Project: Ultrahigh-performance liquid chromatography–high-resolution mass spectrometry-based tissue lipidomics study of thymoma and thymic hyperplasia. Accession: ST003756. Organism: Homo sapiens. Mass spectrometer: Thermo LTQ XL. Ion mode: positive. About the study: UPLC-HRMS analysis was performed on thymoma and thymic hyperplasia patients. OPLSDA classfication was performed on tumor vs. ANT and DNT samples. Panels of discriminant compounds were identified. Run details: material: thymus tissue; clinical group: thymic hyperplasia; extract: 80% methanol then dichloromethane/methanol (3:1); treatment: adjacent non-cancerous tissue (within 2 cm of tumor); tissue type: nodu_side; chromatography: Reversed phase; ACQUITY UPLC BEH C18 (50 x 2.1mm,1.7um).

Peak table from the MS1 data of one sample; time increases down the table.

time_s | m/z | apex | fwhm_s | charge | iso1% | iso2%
19 | 118.086 | 9.6e4 | 3 | - | - | -
19 | 174.160 | 8.9e4 | 9 | - | - | -
20 | 171.149 | 7.1e4 | 10 | - | - | -
20 | 138.055 | 5.3e4 | 10 | - | - | -
21 | 452.384 | 1.1e4 | 24 | - | - | -
24 | 332.331 | 1.3e4 | 26 | - | - | -
25 | 358.368 | 3.7e4 | 24 | - | - | -
26 | 767.687 | 3.5e4 | 3 | - | - | -
26 | 675.675 | 1.7e4 | 3 | - | - | -
26 | 412.378 | 1.4e4 | 6 | - | - | -
26 | 356.352 | 1.1e4 | 8 | - | - | -
26 | 356.316 | 1.0e4 | 6 | - | - | -
27 | 682.850 | 1.3e4 | 6 | - | - | -
27 | 1180.614 | 1.1e4 | 4 | - | - | -
28 | 282.170 | 7.1e4 | 5 | - | - | -
28 | 556.446 | 4.1e4 | 3 | - | - | -
29 | 104.101 | 8.4e4 | 10 | - | - | -
29 | 104.112 | 8.1e4 | 8 | - | - | -
29 | 193.097 | 6.9e4 | 5 | - | - | -
29 | 297.147 | 5.2e4 | 3 | - | - | -
29 | 248.149 | 5.0e4 | 5 | - | - | -
29 | 104.099 | 4.8e4 | 10 | - | - | -
29 | 198.309 | 4.6e4 | 5 | - | - | -
29 | 104.098 | 4.6e4 | 12 | - | - | -
29 | 309.146 | 4.4e4 | 4 | - | - | -
29 | 177.102 | 3.6e4 | 7 | - | - | -
29 | 358.201 | 2.7e4 | 7 | - | - | -
29 | 476.305 | 2.6e4 | 4 | - | - | -
29 | 358.205 | 1.3e4 | 5 | - | - | -
30 | 185.107 | 8.5e4 | 6 | - | - | -
30 | 344.228 | 5.1e4 | 7 | - | - | -
30 | 388.253 | 4.8e4 | 4 | - | - | -
30 | 316.177 | 4.3e4 | 4 | - | - | -
30 | 305.157 | 4.3e4 | 6 | - | - | -
30 | 349.183 | 3.8e4 | 4 | - | - | -
30 | 258.110 | 3.6e4 | 10 | - | - | -
30 | 261.131 | 3.5e4 | 4 | - | - | -
30 | 432.278 | 3.1e4 | 6 | - | - | -
30 | 205.099 | 3.0e4 | 4 | - | - | -
30 | 338.329 | 2.5e4 | 6 | - | - | -
